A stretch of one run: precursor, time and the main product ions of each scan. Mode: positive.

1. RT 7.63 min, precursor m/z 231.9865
picco 70.067: 0.12; picco 116.074: 0.06; picco 118.064: 0.12; picco 118.922: 0.06; picco 119.031: 0.06; picco 133.054: 0.12; picco 133.084: 0.18; picco 133.099: 0.06; picco 146.056: 0.06; picco 146.072: 0.12; picco 160.074: 0.29; picco 161.085: 1.00; picco 175.115: 0.06; picco 176.096: 0.06

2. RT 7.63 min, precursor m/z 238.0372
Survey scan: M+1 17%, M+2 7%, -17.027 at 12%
picco 46.061: 0.25; picco 57.031: 0.50; picco 73.025: 0.50; picco 84.042: 0.50; picco 86.994: 0.50; picco 97.022: 0.25; picco 97.030: 0.25; picco 102.036: 0.25; picco 102.990: 0.75; picco 113.997: 0.25; picco 120.995: 0.75; picco 123.052: 1.00; picco 132.004: 0.25; picco 146.102: 0.25

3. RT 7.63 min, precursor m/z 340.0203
picco 80.040: 0.20; picco 97.023: 0.20; picco 102.056: 0.20; picco 110.038: 0.20; picco 123.055: 1.00; picco 129.064: 0.20; picco 136.061: 0.80; picco 312.150: 0.20

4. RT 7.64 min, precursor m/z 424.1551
picco 69.033: 0.07; picco 90.055: 0.22; picco 91.059: 0.15; picco 97.031: 0.49; picco 98.037: 0.07; picco 99.035: 0.15; picco 114.060: 0.22; picco 114.069: 0.15; picco 115.066: 0.29; picco 132.073: 0.15; picco 195.039: 0.22; picco 196.016: 0.15; picco 212.042: 1.00; picco 213.040: 0.79

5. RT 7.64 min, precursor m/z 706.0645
picco 204.081: 0.75; picco 284.046: 1.00; picco 284.057: 1.00; picco 284.074: 0.25

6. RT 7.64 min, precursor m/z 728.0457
picco 148.055: 0.20; picco 181.088: 0.20; picco 324.029: 0.40; picco 324.049: 0.40; picco 404.095: 0.20; picco 426.986: 0.80; picco 426.995: 1.00; picco 472.174: 0.20

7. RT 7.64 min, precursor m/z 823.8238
picco 415.129: 0.50; picco 472.125: 0.50; picco 475.193: 0.50; picco 543.207: 1.00; picco 543.223: 0.50; picco 565.168: 0.50; picco 565.204: 0.50; picco 613.006: 0.50; picco 613.044: 0.50; picco 614.234: 1.00; picco 614.252: 0.50; picco 636.215: 0.50; picco 672.303: 0.50; picco 814.824: 1.00

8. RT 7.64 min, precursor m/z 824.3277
picco 345.106: 0.50; picco 384.169: 0.50; picco 397.122: 0.50; picco 472.165: 0.50; picco 475.217: 0.50; picco 543.187: 0.50; picco 543.216: 0.50; picco 566.180: 0.50; picco 614.241: 0.50; picco 710.366: 0.50; picco 728.279: 0.50; picco 789.010: 0.50; picco 824.322: 1.00

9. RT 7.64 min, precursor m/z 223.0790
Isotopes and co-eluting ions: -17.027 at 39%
picco 56.050: 0.05; picco 70.071: 0.11; picco 84.047: 0.05; picco 88.021: 0.50; picco 94.040: 0.05; picco 95.021: 0.11; picco 95.028: 0.05; picco 112.053: 1.00; picco 112.086: 0.05; picco 116.074: 0.05; picco 134.028: 0.16; picco 134.039: 0.11; picco 134.047: 0.05; picco 136.054: 0.05

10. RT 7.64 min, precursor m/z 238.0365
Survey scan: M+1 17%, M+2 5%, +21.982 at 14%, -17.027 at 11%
picco 60.041: 0.25; picco 70.060: 0.25; picco 74.985: 0.75; picco 88.035: 0.25; picco 97.027: 0.50; picco 102.982: 0.25; picco 104.998: 0.25; picco 114.000: 0.25; picco 120.986: 0.50; picco 120.998: 1.00; picco 137.999: 0.25; picco 154.053: 0.25; picco 154.121: 0.25; picco 156.004: 0.25

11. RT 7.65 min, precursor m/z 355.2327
picco 58.064: 0.20; picco 82.065: 0.10; picco 84.083: 1.00; picco 85.037: 0.20; picco 97.026: 0.20; picco 131.046: 0.29; picco 136.056: 0.29; picco 177.036: 0.39; picco 235.023: 0.10; picco 250.089: 0.39; picco 250.109: 0.20

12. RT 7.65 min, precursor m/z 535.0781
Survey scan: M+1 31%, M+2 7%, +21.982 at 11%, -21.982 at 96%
picco 112.041: 0.10; picco 112.052: 0.10; picco 136.038: 0.10; picco 136.054: 0.30; picco 156.071: 0.10; picco 190.048: 0.10; picco 216.016: 0.71; picco 226.071: 0.86; picco 234.014: 0.10; picco 234.027: 0.10; picco 306.036: 0.20; picco 324.045: 1.00; picco 437.148: 0.30; picco 437.172: 0.30

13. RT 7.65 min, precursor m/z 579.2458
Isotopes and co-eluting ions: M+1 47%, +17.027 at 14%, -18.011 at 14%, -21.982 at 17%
picco 70.063: 0.25; picco 86.097: 0.25; picco 221.106: 0.25; picco 226.153: 0.25; picco 230.099: 0.25; picco 272.110: 0.25; picco 355.155: 0.25; picco 387.155: 0.25; picco 433.185: 1.00; picco 447.953: 0.50; picco 465.984: 0.25; picco 472.269: 0.50; picco 475.202: 0.75

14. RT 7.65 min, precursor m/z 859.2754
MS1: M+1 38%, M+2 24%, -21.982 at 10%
picco 535.083: 0.02; picco 568.192: 0.34; picco 568.236: 0.03; picco 859.281: 1.00

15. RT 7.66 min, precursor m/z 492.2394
picco 70.068: 0.05; picco 84.041: 0.02; picco 112.087: 0.02; picco 126.053: 0.05; picco 140.082: 0.02; picco 175.126: 0.02; picco 255.115: 0.05; picco 272.140: 0.12; picco 289.158: 0.05; picco 372.190: 0.12; picco 372.225: 0.07; picco 474.226: 0.12; picco 475.205: 0.12; picco 492.243: 1.00

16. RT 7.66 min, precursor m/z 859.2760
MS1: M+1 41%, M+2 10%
picco 558.354: 0.02; picco 566.375: 0.02; picco 568.172: 0.26; picco 568.236: 0.05; picco 815.278: 0.02; picco 841.138: 0.02; picco 856.540: 0.02; picco 859.265: 1.00

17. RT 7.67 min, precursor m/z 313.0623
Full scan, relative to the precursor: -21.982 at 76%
picco 156.029: 1.00

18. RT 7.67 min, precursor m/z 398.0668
picco 70.067: 0.50; picco 177.032: 1.00; picco 204.024: 0.50; picco 220.033: 1.00; picco 222.055: 0.50; picco 235.036: 0.50; picco 398.067: 0.50

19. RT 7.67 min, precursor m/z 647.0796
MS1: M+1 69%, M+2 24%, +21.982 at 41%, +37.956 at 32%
picco 310.009: 0.04; picco 324.042: 0.11; picco 344.949: 0.07; picco 346.033: 1.00; picco 426.989: 0.07; picco 444.305: 0.04; picco 485.981: 0.04; picco 549.082: 0.04; picco 629.093: 0.04; picco 647.083: 0.07

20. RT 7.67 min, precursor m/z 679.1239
picco 70.060: 0.15; picco 97.030: 0.15; picco 123.056: 0.15; picco 126.052: 0.15; picco 136.061: 0.46; picco 235.073: 0.31; picco 348.062: 0.76; picco 428.038: 0.76; picco 428.061: 0.31; picco 500.043: 0.31; picco 539.042: 0.31; picco 539.072: 0.46; picco 540.048: 1.00; picco 540.067: 0.31

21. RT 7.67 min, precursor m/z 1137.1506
picco 272.149: 1.00; picco 488.226: 0.50; picco 488.260: 0.50; picco 497.250: 1.00; picco 498.291: 0.50; picco 568.302: 1.00; picco 568.349: 0.50; picco 699.342: 0.50; picco 1120.970: 0.50; picco 1133.728: 0.50; picco 1133.766: 0.50; picco 1133.984: 0.50; picco 1134.045: 0.50; picco 1134.576: 0.50

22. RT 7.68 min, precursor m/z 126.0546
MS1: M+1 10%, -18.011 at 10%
picco 95.062: 1.00

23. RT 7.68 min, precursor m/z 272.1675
picco 60.054: 0.16; picco 70.063: 1.00; picco 72.077: 0.08; picco 84.079: 0.16; picco 94.045: 0.08; picco 99.089: 0.08; picco 110.073: 0.08; picco 111.062: 0.08; picco 111.077: 0.16; picco 112.080: 0.16; picco 130.096: 0.08; picco 166.000: 0.08; picco 168.003: 0.16; picco 175.115: 0.16

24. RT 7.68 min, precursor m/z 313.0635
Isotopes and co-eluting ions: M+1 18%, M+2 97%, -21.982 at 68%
picco 156.027: 0.50; picco 198.043: 1.00

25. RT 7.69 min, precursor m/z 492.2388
picco 70.071: 0.18; picco 126.046: 0.18; picco 168.069: 0.18; picco 175.107: 0.18; picco 204.073: 0.18; picco 204.089: 0.18; picco 255.105: 0.18; picco 272.128: 0.72; picco 289.151: 0.36; picco 289.168: 0.18; picco 372.176: 0.54; picco 372.200: 1.00; picco 372.214: 0.36; picco 475.221: 0.36

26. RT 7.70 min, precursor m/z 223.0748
picco 56.050: 0.06; picco 70.062: 0.06; picco 88.023: 1.00; picco 112.044: 0.16; picco 112.055: 0.34; picco 134.026: 0.31

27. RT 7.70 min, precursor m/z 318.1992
picco 60.078: 0.25; picco 70.061: 0.50; picco 84.042: 0.50; picco 84.084: 0.75; picco 86.058: 0.25; picco 102.053: 0.50; picco 130.083: 1.00; picco 146.980: 0.50; picco 172.104: 0.75; picco 189.130: 0.50; picco 189.161: 0.50; picco 196.096: 0.50; picco 259.141: 0.50; picco 318.200: 0.75

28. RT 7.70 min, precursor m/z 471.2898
picco 72.082: 0.87; picco 97.024: 0.10; picco 112.047: 1.00; picco 130.053: 0.10; picco 136.064: 0.89; picco 178.071: 0.10; picco 227.080: 0.10; picco 288.027: 0.10; picco 306.038: 0.10; picco 306.058: 0.10; picco 348.078: 0.16; picco 372.209: 0.16; picco 372.228: 0.16; picco 471.286: 0.53

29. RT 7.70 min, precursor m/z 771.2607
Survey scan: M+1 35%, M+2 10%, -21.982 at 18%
picco 324.044: 0.02; picco 470.238: 0.01; picco 488.195: 0.01; picco 753.250: 0.01; picco 768.861: 0.02; picco 768.876: 0.01; picco 768.911: 0.01; picco 771.255: 1.00

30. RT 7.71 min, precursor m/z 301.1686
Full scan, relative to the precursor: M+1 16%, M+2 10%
picco 70.062: 0.18; picco 72.082: 0.55; picco 84.078: 0.18; picco 85.078: 1.00; picco 102.043: 0.18; picco 129.096: 0.18; picco 146.028: 0.36; picco 156.148: 0.55; picco 168.064: 0.18; picco 173.083: 0.18; picco 186.095: 0.18; picco 257.184: 0.18

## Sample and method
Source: Homo sapiens
Mass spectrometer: ABI Sciex 6600 TripleTOF
Strain: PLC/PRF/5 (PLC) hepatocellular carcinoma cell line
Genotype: wild type
Material: Cultured cells
This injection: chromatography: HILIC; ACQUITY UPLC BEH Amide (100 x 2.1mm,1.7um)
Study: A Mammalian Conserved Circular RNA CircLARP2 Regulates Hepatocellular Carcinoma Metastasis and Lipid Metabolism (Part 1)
